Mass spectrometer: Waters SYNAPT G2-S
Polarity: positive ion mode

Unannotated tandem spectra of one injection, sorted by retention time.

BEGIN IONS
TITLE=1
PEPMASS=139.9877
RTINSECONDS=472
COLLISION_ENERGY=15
90.9278 634
98.9630 538
100.9577 999
115.0540 864
129.0572 457
END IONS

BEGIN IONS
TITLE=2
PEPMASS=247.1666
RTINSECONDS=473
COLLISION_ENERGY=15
90.0340 592
93.0679 290
105.0676 999
105.0727 362
115.0536 567
131.0846 471
132.0664 408
143.0716 362
145.0995 546
157.1007 447
165.8651 350
169.0237 700
181.0517 422
188.1063 471
196.0872 266
199.0702 302
229.0736 290
234.0939 640
END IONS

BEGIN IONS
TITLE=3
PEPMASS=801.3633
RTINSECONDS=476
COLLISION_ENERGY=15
99.0066 28
127.0010 29
141.0133 30
203.0162 126
203.0206 45
242.0297 37
251.1329 32
271.9470 42
313.3875 34
315.1989 34
361.0372 677
379.0467 42
504.2118 29
508.3500 31
659.8535 34
681.3518 50
770.4014 28
801.3621 999
END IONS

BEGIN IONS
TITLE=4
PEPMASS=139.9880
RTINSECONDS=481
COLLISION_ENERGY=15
98.9626 280
99.9703 280
116.9696 368
123.0661 806
123.0997 368
125.9801 999
126.0458 631
END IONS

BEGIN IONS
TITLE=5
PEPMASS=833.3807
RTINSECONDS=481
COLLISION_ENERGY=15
99.0045 61
127.0046 74
203.0153 50
204.0148 51
361.0382 650
362.0326 50
362.0418 70
377.0100 219
378.0230 43
451.3488 66
483.1718 46
566.2569 48
674.7985 41
713.3931 43
714.2783 61
803.5821 41
833.3737 999
833.3928 506
END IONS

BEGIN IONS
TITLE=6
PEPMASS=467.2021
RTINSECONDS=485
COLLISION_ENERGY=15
93.0599 999
156.0772 82
198.9628 379
198.9682 172
214.9895 89
305.0843 87
311.0887 332
311.0986 116
312.0880 145
312.0975 150
355.0721 227
355.0796 473
356.0797 157
357.0789 84
379.2229 85
385.0635 102
406.7702 180
467.2062 694
END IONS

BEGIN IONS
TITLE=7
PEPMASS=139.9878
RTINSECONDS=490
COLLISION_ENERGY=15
59.9281 437
98.9599 562
100.9571 999
115.0547 219
128.0608 375
END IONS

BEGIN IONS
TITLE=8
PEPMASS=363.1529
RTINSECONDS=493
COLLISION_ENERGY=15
121.0673 37
157.0254 37
169.0938 34
182.9651 173
182.9710 83
183.9694 86
198.0265 223
226.0211 999
227.0252 86
239.0289 91
279.0589 421
280.0612 134
281.0687 31
293.0751 80
294.0821 64
295.0849 46
324.3622 46
363.1530 103
END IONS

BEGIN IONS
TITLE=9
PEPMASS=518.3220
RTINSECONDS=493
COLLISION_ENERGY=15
113.9661 603
125.0036 937
166.0660 614
179.0016 375
184.0725 931
221.8656 843
223.0781 572
260.2595 364
280.7897 375
363.1144 448
399.9928 500
445.2497 510
446.3217 385
458.1632 448
459.2134 375
469.4938 385
477.1708 416
518.3162 999
END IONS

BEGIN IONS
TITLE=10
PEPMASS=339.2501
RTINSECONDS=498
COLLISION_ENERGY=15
86.1077 358
93.0698 373
131.0871 492
134.0934 328
152.1142 373
154.0013 462
155.9496 641
159.1151 388
162.0530 477
162.0897 356
177.0534 552
182.0730 491
201.9479 462
204.0834 432
211.1467 745
225.1538 447
283.2666 999
296.2565 403
END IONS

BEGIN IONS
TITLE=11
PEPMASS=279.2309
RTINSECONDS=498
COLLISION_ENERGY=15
68.9884 210
77.0389 333
79.0573 324
81.0688 480
95.0852 210
105.0679 285
124.9699 234
133.1032 402
156.8899 348
159.0782 552
165.0457 276
173.0498 287
201.0452 999
211.8940 276
225.0576 276
232.1686 414
245.0264 258
250.0357 216
END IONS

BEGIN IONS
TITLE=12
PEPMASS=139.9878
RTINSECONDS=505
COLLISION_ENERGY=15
81.5807 852
98.9605 999
99.9822 411
100.9575 617
END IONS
